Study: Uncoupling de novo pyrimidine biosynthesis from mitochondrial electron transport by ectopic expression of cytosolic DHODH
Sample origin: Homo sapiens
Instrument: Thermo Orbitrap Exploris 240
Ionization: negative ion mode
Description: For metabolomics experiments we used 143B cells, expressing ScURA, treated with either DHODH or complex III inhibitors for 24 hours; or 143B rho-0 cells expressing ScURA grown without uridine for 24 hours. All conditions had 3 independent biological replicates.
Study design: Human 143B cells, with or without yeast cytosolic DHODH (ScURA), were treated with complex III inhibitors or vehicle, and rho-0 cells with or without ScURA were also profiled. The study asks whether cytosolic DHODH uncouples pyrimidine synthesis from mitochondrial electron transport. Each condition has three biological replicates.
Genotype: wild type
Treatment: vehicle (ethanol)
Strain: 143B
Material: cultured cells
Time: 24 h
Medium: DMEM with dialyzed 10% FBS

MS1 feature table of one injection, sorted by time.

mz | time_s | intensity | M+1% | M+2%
178.903 | 1235 | 1.2e5 | - | -
506.832 | 1235 | 1.2e5 | - | -
85.029 | 1236 | 2.3e5 | - | -
377.982 | 1237 | 2.3e5 | - | -
257.240 | 1237 | 1.7e5 | - | -
226.864 | 1238 | 4.5e5 | - | -
87.045 | 1238 | 2.7e5 | - | -
96.009 | 1239 | 1.1e5 | - | -
312.914 | 1240 | 3.5e5 | - | -
84.009 | 1240 | 2.8e5 | - | -
224.166 | 1240 | 2.0e5 | - | -
350.869 | 1241 | 2.3e5 | - | -
440.860 | 1241 | 1.6e5 | - | -
400.867 | 1244 | 4.5e5 | - | -
312.011 | 1244 | 3.0e5 | - | -
281.249 | 1244 | 2.7e5 | - | -
206.047 | 1244 | 2.1e5 | - | -
205.160 | 1245 | 1.5e5 | - | -
221.155 | 1246 | 1.7e5 | - | -
166.994 | 1246 | 1.7e5 | - | -
157.087 | 1246 | 1.4e5 | - | -
61.000 | 1247 | 6.1e5 | - | -
60.991 | 1248 | 1.2e6 | - | -
60.987 | 1249 | 6.1e5 | - | -
61.004 | 1249 | 2.0e5 | - | -
101.024 | 1249 | 1.9e5 | - | -
116.929 | 1249 | 1.2e5 | - | -
117.019 | 1250 | 3.3e5 | - | -
128.997 | 1250 | 1.4e5 | - | -
416.841 | 1250 | 1.5e5 | - | -
89.043 | 1251 | 2.0e5 | - | -
115.040 | 1251 | 1.8e5 | - | -
350.869 | 1252 | 2.1e5 | - | -
253.217 | 1253 | 2.1e5 | - | -
257.240 | 1253 | 1.8e5 | - | -
290.029 | 1253 | 1.5e5 | - | -
235.121 | 1254 | 2.7e5 | - | -
241.217 | 1254 | 1.7e5 | - | -
184.968 | 1254 | 1.6e5 | - | -
171.103 | 1256 | 2.4e5 | - | -
129.056 | 1256 | 2.0e5 | - | -
297.244 | 1256 | 1.5e5 | - | -
87.045 | 1256 | 1.4e5 | - | -
60.999 | 1257 | 6.8e5 | - | -
131.071 | 1258 | 1.9e5 | - | -
60.999 | 1261 | 7.4e5 | - | -
115.040 | 1262 | 2.3e5 | - | -
60.999 | 1263 | 5.2e5 | - | -
377.982 | 1264 | 1.8e5 | - | -
268.924 | 1264 | 1.8e5 | - | -
60.009 | 1265 | 2.2e5 | - | -
205.160 | 1265 | 2.0e5 | - | -
98.967 | 1266 | 2.1e5 | - | -
87.045 | 1266 | 2.0e5 | - | -
297.244 | 1267 | 2.0e5 | - | -
115.076 | 1267 | 1.0e5 | - | -
204.913 | 1268 | 2.3e5 | - | -
224.916 | 1268 | 1.3e5 | - | -
80.012 | 1269 | 2.5e5 | - | -
128.997 | 1269 | 1.7e5 | - | -
60.986 | 1270 | 5.4e5 | - | -
96.009 | 1271 | 1.3e5 | - | -
60.999 | 1275 | 5.7e5 | - | -
253.217 | 1275 | 2.3e5 | - | -
98.967 | 1275 | 1.9e5 | - | -
206.047 | 1277 | 2.2e5 | - | -
165.041 | 1279 | 1.7e5 | - | -
312.914 | 1280 | 2.2e5 | - | -
60.986 | 1283 | 5.2e5 | - | -
325.184 | 1285 | 1.9e5 | - | -
87.009 | 1286 | 1.9e5 | - | -
311.169 | 1289 | 2.4e5 | - | -
117.019 | 1289 | 2.2e5 | - | -
377.982 | 1289 | 2.0e5 | - | -
171.103 | 1290 | 2.8e5 | - | -
290.029 | 1290 | 1.8e5 | - | -
60.986 | 1291 | 6.6e5 | - | -
165.041 | 1291 | 1.7e5 | - | -
440.860 | 1291 | 1.7e5 | - | -
102.064 | 1291 | 1.4e5 | - | -
281.249 | 1293 | 2.0e5 | - | -
89.043 | 1294 | 1.4e5 | - | -
60.986 | 1295 | 7.5e5 | - | -
312.914 | 1295 | 2.1e5 | - | -
128.997 | 1296 | 2.5e5 | - | -
253.217 | 1296 | 2.1e5 | - | -
184.968 | 1296 | 1.7e5 | - | -
101.024 | 1297 | 2.3e5 | - | -
80.012 | 1298 | 2.0e5 | - | -
226.864 | 1299 | 4.9e5 | - | -
129.056 | 1300 | 2.0e5 | - | -
268.924 | 1301 | 1.7e5 | - | -
226.862 | 1303 | 5.4e5 | - | -
255.237 | 1303 | 1.4e5 | - | -
101.061 | 1304 | 1.8e6 | - | -
84.009 | 1306 | 2.8e5 | - | -
205.160 | 1306 | 1.7e5 | - | -
178.903 | 1307 | 1.8e5 | - | -
241.217 | 1309 | 1.8e5 | - | -
325.184 | 1310 | 1.9e5 | - | -
